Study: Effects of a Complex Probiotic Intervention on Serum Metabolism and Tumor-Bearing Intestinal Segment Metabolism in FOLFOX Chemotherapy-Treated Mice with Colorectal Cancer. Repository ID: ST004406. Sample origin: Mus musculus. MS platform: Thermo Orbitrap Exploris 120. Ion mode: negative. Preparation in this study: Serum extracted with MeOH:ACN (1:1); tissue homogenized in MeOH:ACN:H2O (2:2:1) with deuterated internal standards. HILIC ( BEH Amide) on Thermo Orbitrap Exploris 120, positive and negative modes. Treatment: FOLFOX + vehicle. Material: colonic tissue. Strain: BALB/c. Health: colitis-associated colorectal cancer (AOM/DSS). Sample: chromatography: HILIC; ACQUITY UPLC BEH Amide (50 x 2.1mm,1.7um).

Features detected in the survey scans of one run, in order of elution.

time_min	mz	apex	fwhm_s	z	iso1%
2.84	367.104	1.6e5	3	-	-
2.84	415.305	1.4e5	63	-	-
2.84	1083.590	1.4e5	3	1	85
2.84	1162.074	1.3e5	5	1	50
2.85	771.058	1.0e6	4	1	24
2.85	646.046	9.9e5	4	1	18
2.85	662.017	7.0e5	5	1	20
2.85	787.031	5.9e5	5	-	-
2.85	242.051	5.2e5	5	-	-
2.85	898.069	3.0e5	3	-	-
2.85	789.029	2.6e5	4	-	-
2.85	187.002	2.5e5	9	-	-
2.85	322.113	2.1e5	4	-	-
2.85	966.566	1.5e5	3	-	-
2.85	447.127	1.4e5	3	-	-
2.85	427.125	1.3e5	3	-	-
2.86	521.033	1.5e6	5	1	13
2.86	396.004	1.4e6	5	1	20
2.86	537.005	9.9e5	5	1	15
2.86	411.981	9.3e5	5	1	11
2.86	320.061	8.6e5	3	1	15
2.86	227.960	8.4e5	3	-	-
2.86	302.051	5.4e5	3	-	-
2.86	305.248	4.9e5	71	-	-
2.86	683.997	3.3e5	5	-	-
2.86	308.098	3.1e5	3	-	-
2.86	129.032	3.0e5	3	-	-
2.86	809.011	3.0e5	3	-	-
2.86	472.236	2.7e5	5	-	-
2.86	793.036	2.6e5	4	-	-
2.86	335.039	2.2e5	3	-	-
2.86	416.010	2.2e5	3	-	-
2.86	934.026	2.1e5	4	-	-
2.86	117.068	1.7e5	3	-	-
2.86	918.050	1.6e5	3	-	-
2.86	307.263	1.4e5	54	-	-
2.86	795.032	1.3e5	3	-	-
2.87	327.232	9.3e5	46	1	26
2.87	275.031	6.9e5	3	-	-
2.87	331.011	6.8e5	5	1	19
2.87	346.989	6.4e5	6	-	-
2.87	258.082	5.6e5	4	1	17
2.87	558.982	5.4e5	5	-	-
2.87	368.117	4.7e5	5	1	17
2.87	274.060	4.0e5	4	-	-
2.87	198.074	3.3e5	3	-	-
2.87	260.022	3.1e5	3	-	-
2.87	543.013	3.0e5	5	-	-
2.87	291.005	3.0e5	3	-	-
2.87	323.077	2.6e5	5	-	-
2.87	342.096	2.5e5	3	-	-
2.87	312.086	2.4e5	3	-	-
2.87	493.984	2.3e5	4	-	-
2.87	668.025	2.2e5	4	-	-
2.87	830.990	1.6e5	3	-	-
2.87	286.023	1.5e5	3	-	-
2.87	214.048	1.4e5	3	-	-
2.87	145.014	1.3e5	11	-	-
2.88	281.995	9.3e5	7	1	7
2.88	266.018	7.7e5	8	1	15
2.88	209.948	6.5e5	4	-	-
2.88	206.010	5.9e5	7	-	-
2.88	417.999	5.1e5	5	-	-
2.88	433.973	4.4e5	5	-	-
2.88	333.986	4.0e5	5	-	-
2.88	428.990	2.5e5	4	-	-
2.88	413.014	2.1e5	4	-	-
2.88	192.033	2.1e5	3	-	-
2.88	574.956	1.9e5	5	-	-
2.88	478.007	1.9e5	4	-	-
2.88	705.977	1.7e5	3	-	-
2.88	365.094	1.6e5	10	-	-
2.88	353.005	1.3e5	5	-	-
2.89	349.963	2.6e5	5	-	-
2.89	325.088	2.5e5	7	-	-
2.89	276.101	2.5e5	3	-	-
2.89	363.997	2.3e5	5	-	-
2.89	348.021	2.3e5	5	-	-
2.89	288.119	2.2e5	4	-	-
2.89	580.969	2.0e5	4	-	-
2.89	284.970	2.0e5	5	-	-
2.89	268.993	1.9e5	4	-	-
2.89	385.085	1.7e5	3	-	-
2.89	351.114	1.4e5	3	-	-
2.91	341.082	1.3e6	7	1	12
2.91	327.062	1.3e6	3	1	11
2.91	167.020	6.1e5	7	-	-
2.91	387.070	3.9e5	3	1	27
2.91	267.145	3.8e5	7	-	-
2.91	452.064	2.9e5	2	-	-
2.91	306.096	2.3e5	4	-	-
2.91	139.026	2.0e5	7	-	-
2.91	355.980	1.7e5	4	-	-
2.91	535.143	1.5e5	6	-	-
2.91	505.133	1.5e5	7	-	-
2.91	329.027	1.4e5	5	-	-
2.91	371.954	1.4e5	3	-	-
2.92	262.069	1.3e6	3	-	-
2.92	343.036	9.2e5	3	1	13
2.92	322.077	6.2e5	3	-	-
2.92	278.043	5.7e5	3	1	10
2.92	265.043	5.4e5	3	-	-
2.92	224.958	5.0e5	5	-	-
2.92	429.135	4.8e5	3	-	-
2.92	338.055	4.8e5	3	-	-
2.92	443.114	4.3e5	5	-	-
2.92	433.156	3.9e5	3	-	-
2.92	383.121	3.9e5	3	-	-
2.92	283.077	3.7e5	7	-	-
2.92	399.095	3.4e5	3	-	-
2.92	163.039	3.3e5	3	-	-
2.92	218.022	3.0e5	3	-	-
2.92	281.017	3.0e5	3	-	-
2.92	473.124	2.7e5	3	-	-
2.92	403.048	2.6e5	3	-	-
2.92	425.039	2.4e5	3	-	-
2.92	220.007	2.1e5	4	-	-
2.92	409.065	2.0e5	3	-	-
2.92	202.048	2.0e5	3	-	-
2.92	315.080	1.9e5	4	-	-
2.92	116.928	1.8e5	8	-	-
2.92	485.049	1.7e5	3	-	-
2.92	343.098	1.6e5	7	-	-
2.92	459.108	1.6e5	3	-	-
2.92	300.024	1.3e5	4	-	-
2.92	420.057	1.3e5	3	-	-
2.93	283.028	2.8e5	5	-	-
2.93	203.999	1.7e5	5	-	-
2.93	316.088	1.7e5	3	-	-
2.93	359.013	1.7e5	5	-	-
2.93	174.992	1.6e5	7	-	-
2.93	282.076	1.5e5	3	-	-
2.94	111.020	1.6e6	3	-	-
2.94	236.004	1.2e6	8	1	7
2.94	219.977	3.4e5	5	-	-
2.94	237.087	2.4e5	3	-	-
2.94	352.056	1.6e5	4	-	-
2.95	256.067	1.2e6	3	-	-
2.95	244.129	1.0e6	3	-	-
2.95	173.093	6.6e5	3	-	-
2.95	199.072	5.0e5	3	-	-
2.95	226.996	4.8e5	7	-	-
2.95	253.030	4.5e5	8	-	-
2.95	383.181	4.4e5	3	-	-
2.95	390.116	4.4e5	3	-	-
2.95	243.061	3.6e5	3	-	-
2.95	236.052	3.2e5	6	-	-
2.95	318.130	3.0e5	3	-	-
2.95	224.067	2.8e5	4	-	-
2.95	203.067	2.4e5	5	-	-
2.95	143.991	2.3e5	4	-	-
2.95	132.030	2.0e5	5	-	-
2.95	275.053	1.9e5	5	-	-
2.95	228.993	1.6e5	7	-	-
2.95	245.077	1.4e5	5	-	-
2.96	272.044	5.6e5	3	-	-
2.96	173.008	5.1e5	11	-	-
2.96	158.118	5.1e5	3	-	-
2.96	215.128	4.3e5	3	-	-
2.96	196.060	3.6e5	3	-	-
2.96	128.071	2.9e5	3	-	-
2.96	229.082	2.6e5	9	-	-
2.96	142.020	2.0e5	11	-	-
2.96	133.014	1.6e5	3	-	-
2.96	215.067	1.5e5	4	-	-
2.96	188.056	1.4e5	9	-	-
2.96	198.088	1.3e5	3	-	-
2.96	240.035	1.3e5	7	-	-
2.97	162.939	6.4e5	3	-	-
2.97	72.993	4.7e5	5	-	-
2.97	154.037	3.8e5	9	-	-
2.97	360.106	3.6e5	3	-	-
2.98	119.035	1.2e6	3	-	-
2.98	75.008	1.2e6	11	-	-
2.98	350.868	7.4e5	2	-	-
2.98	155.021	7.1e5	3	-	-
2.98	175.024	5.3e5	8	-	-
2.98	381.044	3.3e5	3	-	-
2.98	117.019	3.2e5	7	-	-
2.98	172.957	1.8e5	3	-	-
3.00	208.072	1.3e6	2	-	-
3.00	129.019	9.1e5	8	-	-
3.00	188.082	8.7e5	3	-	-
3.00	119.017	7.5e5	3	-	-
3.00	307.122	7.3e5	3	-	-
3.00	190.035	6.7e5	2	-	-
3.00	99.008	6.2e5	5	-	-
3.00	189.066	5.6e5	3	-	-
3.00	262.092	5.6e5	2	-	-
3.00	233.077	5.5e5	3	-	-
3.00	239.076	5.2e5	12	-	-
3.00	278.087	4.7e5	2	-	-
3.00	173.056	3.3e5	2	-	-
3.00	148.040	3.3e5	2	-	-
3.00	102.019	3.2e5	7	-	-
3.00	112.988	3.1e5	2	-	-
3.00	233.030	2.7e5	17	-	-
3.00	134.047	2.7e5	2	-	-
3.00	191.067	2.7e5	2	-	-
3.00	113.024	2.3e5	8	-	-
3.00	221.154	2.2e5	2	-	-
3.00	221.984	2.2e5	15	-	-
3.00	260.077	1.9e5	3	-	-
3.00	147.946	1.9e5	9	-	-
3.00	86.024	1.9e5	2	-	-
3.00	310.009	1.7e5	3	-	-
3.00	110.024	1.3e5	21	-	-
3.01	214.048	9.7e5	3	-	-
3.01	187.001	7.5e5	6	-	-
3.01	505.962	5.7e5	3	-	-
3.01	407.986	5.5e5	3	-	-
3.01	396.978	3.9e5	7	-	-
3.01	299.002	3.2e5	12	-	-
3.01	230.114	2.9e5	2	-	-
3.01	1022.665	2.4e5	5	-	-
3.01	410.001	2.4e5	4	-	-
3.01	238.993	2.4e5	7	-	-
3.01	246.020	2.3e5	5	-	-
3.01	314.979	2.2e5	10	-	-
3.02	550.875	1.1e6	7	1	28
3.02	434.946	8.7e5	5	-	-
3.02	953.710	7.7e5	4	1	76
3.02	336.970	6.1e5	5	-	-
3.02	454.897	3.2e5	5	-	-
3.02	1149.670	3.2e5	3	-	-
3.02	353.208	2.9e5	6	-	-
3.02	228.063	2.7e5	5	-	-
3.02	379.224	2.7e5	6	-	-
3.02	412.955	2.6e5	7	-	-
3.02	132.946	2.6e5	5	-	-
3.02	649.851	2.5e5	6	-	-
3.02	510.932	2.2e5	6	-	-
3.02	144.973	1.9e5	7	-	-
3.02	728.875	1.7e5	3	-	-
3.02	665.803	1.3e5	4	-	-
3.03	940.804	1.4e6	3	1	40
3.03	737.789	1.3e6	5	1	58
3.03	1080.709	1.2e6	3	1	40
3.03	452.899	1.2e6	5	-	-
3.03	735.796	1.1e6	4	-	-
3.03	1078.715	1.1e6	3	1	48
3.03	748.851	1.0e6	3	-	-
3.03	436.904	9.9e5	4	-	-
3.03	356.939	9.8e5	4	-	-
3.03	650.874	9.1e5	3	-	-
3.03	788.780	8.8e5	3	-	-
3.03	984.721	8.6e5	5	1	22
3.03	690.808	7.9e5	3	-	-
3.03	886.753	7.9e5	3	-	-
3.03	71.875	7.7e5	3	-	-
3.03	338.928	7.7e5	4	-	-
3.03	1001.703	7.4e5	4	-	-
3.03	787.778	7.3e5	3	-	-
3.03	932.748	7.0e5	3	1	94
3.03	1051.687	6.7e5	4	1	76
3.03	534.881	6.6e5	4	-	-
3.03	833.774	6.4e5	3	-	-
3.03	1050.692	6.3e5	3	-	-
3.03	689.807	6.1e5	4	-	-
3.03	1038.779	5.8e5	3	-	-
3.03	846.826	5.7e5	3	-	-
3.03	863.794	5.2e5	3	-	-
3.03	532.923	5.2e5	4	-	-
3.03	786.282	5.0e5	4	1	75
3.03	1178.686	5.0e5	3	-	-
3.03	737.295	4.9e5	4	1	74
3.03	1176.694	4.6e5	3	-	-
3.03	1099.682	4.6e5	3	1	98
3.03	951.719	4.6e5	3	-	-
3.03	1030.727	4.5e5	3	1	83
3.03	912.782	4.5e5	3	-	-
3.03	688.306	4.4e5	3	1	54
3.03	1000.707	4.3e5	3	-	-
3.03	931.752	4.2e5	3	-	-
3.03	836.266	4.2e5	4	-	-
3.03	1040.780	4.2e5	3	-	-
3.03	736.298	3.9e5	3	-	-
3.03	1052.187	3.9e5	3	2	131
3.03	494.955	3.8e5	5	-	-
3.03	835.271	3.7e5	3	-	-
3.03	884.259	3.6e5	3	-	-
3.03	814.805	3.6e5	3	-	-
3.03	1180.680	3.6e5	3	-	-
3.03	1049.698	3.6e5	3	-	-
3.03	1129.705	3.3e5	3	-	-
3.03	630.899	3.3e5	3	-	-
3.03	944.800	3.3e5	3	-	-
3.03	934.246	3.2e5	3	2	140
3.03	72.097	3.1e5	3	-	-
3.03	82.762	3.0e5	3	-	-
3.03	632.858	2.9e5	3	-	-
3.03	453.895	2.8e5	5	-	-
3.03	438.902	2.5e5	3	-	-
3.03	240.951	2.5e5	4	-	-
3.03	536.880	2.4e5	3	-	-
3.03	1098.685	2.4e5	3	-	-
3.03	76.313	2.4e5	5	-	-
3.03	932.254	2.3e5	3	1	75
3.03	789.756	2.3e5	7	-	-
3.03	911.782	2.2e5	3	-	-
3.03	730.836	2.2e5	4	-	-
3.03	355.918	2.2e5	5	-	-
3.03	592.931	2.1e5	5	-	-
3.03	436.944	2.1e5	4	-	-
3.03	1118.653	2.1e5	3	-	-
3.03	1100.181	2.1e5	3	2	214
3.03	764.779	2.1e5	3	-	-
3.03	377.208	2.0e5	5	-	-
3.03	592.830	2.0e5	5	-	-
3.03	952.221	1.8e5	3	-	-
3.03	638.813	1.8e5	6	-	-
3.03	401.208	1.8e5	5	-	-
3.03	1168.640	1.8e5	3	-	-
3.03	398.976	1.7e5	5	-	-
3.03	608.860	1.5e5	4	-	-
3.03	72.095	1.4e5	3	-	-
3.03	382.954	1.3e5	3	-	-
3.04	834.769	1.1e6	3	-	-
3.04	835.765	1.1e6	4	1	78
3.04	650.850	1.0e6	5	1	17
3.04	1002.698	8.2e5	3	1	67
3.04	903.726	8.1e5	4	1	88
3.04	952.714	7.4e5	3	-	-
3.04	854.737	6.2e5	5	-	-
3.04	855.734	5.4e5	5	-	-
3.04	1120.644	4.7e5	3	1	58
3.04	902.729	4.2e5	3	-	-
3.04	1002.204	3.6e5	3	1	85
3.04	954.213	3.5e5	3	2	167
3.04	953.214	3.5e5	3	-	-
3.04	853.742	3.4e5	5	-	-
3.04	1119.650	3.3e5	3	-	-
3.04	510.883	3.3e5	5	-	-
3.04	97.978	3.1e5	5	-	-
3.04	785.287	2.9e5	3	-	-
3.04	904.227	2.7e5	4	1	80
3.04	804.753	2.5e5	5	-	-
3.04	840.753	2.2e5	5	-	-
3.04	171.006	2.1e5	5	-	-
3.04	1139.618	2.1e5	3	1	112
3.04	87.199	1.9e5	3	-	-
3.04	1122.144	1.9e5	3	2	161
3.04	1084.691	1.9e5	3	-	-
3.04	666.802	1.7e5	4	-	-
3.04	496.953	1.6e5	5	-	-
3.04	258.963	1.6e5	3	-	-
3.04	1023.664	1.4e5	4	-	-
3.05	756.761	4.7e5	5	-	-
3.05	805.749	4.3e5	5	-	-
3.05	202.938	3.9e5	3	-	-
3.05	856.727	3.7e5	5	2	52
3.05	755.765	2.8e5	5	-	-
3.05	1070.661	2.8e5	3	1	84
3.05	706.775	2.3e5	6	-	-
3.05	412.906	2.3e5	5	-	-
3.05	887.730	2.3e5	3	-	-
3.05	715.791	2.1e5	4	-	-
3.05	172.985	1.9e5	6	-	-
3.05	855.240	1.9e5	4	-	-
3.05	391.151	1.8e5	5	-	-
3.05	757.262	1.7e5	4	-	-
3.05	838.745	1.7e5	5	-	-
3.05	637.820	1.6e5	4	-	-
3.05	922.698	1.6e5	5	-	-
3.05	204.935	1.5e5	3	-	-
3.05	1073.644	1.5e5	5	-	-
3.05	1020.677	1.4e5	3	-	-
3.05	1153.633	1.3e5	4	-	-
3.06	648.850	1.3e6	7	-	-
3.06	253.130	1.2e6	3	-	-
3.06	219.098	6.7e5	3	-	-
3.06	806.742	4.0e5	6	-	-
3.06	757.753	3.9e5	5	-	-
3.06	707.771	3.6e5	5	-	-
3.06	170.969	2.4e5	5	-	-
3.06	742.775	2.4e5	8	-	-
3.06	288.155	2.3e5	3	-	-
3.06	253.092	2.3e5	5	-	-
3.06	658.782	2.2e5	5	-	-
3.06	657.788	2.1e5	6	-	-
3.06	173.056	2.1e5	3	-	-
3.06	639.808	2.0e5	6	-	-
3.06	807.242	1.9e5	5	-	-
3.06	212.957	1.6e5	8	-	-
3.06	229.082	1.4e5	6	-	-
3.06	758.250	1.4e5	4	-	-
3.07	87.008	1.3e6	4	-	-
3.07	244.093	1.0e6	2	-	-
3.07	119.017	6.9e5	3	-	-
3.07	200.032	6.8e5	3	-	-
3.07	179.038	6.7e5	3	-	-
3.07	190.035	4.7e5	3	-	-
3.07	173.008	4.1e5	3	-	-
3.07	137.996	3.3e5	13	-	-
3.07	352.211	3.3e5	3	-	-
3.07	708.764	3.0e5	8	-	-
3.07	690.785	2.9e5	6	1	40
3.07	206.066	2.6e5	3	-	-
3.07	857.716	2.2e5	8	-	-
3.07	876.689	1.5e5	3	-	-
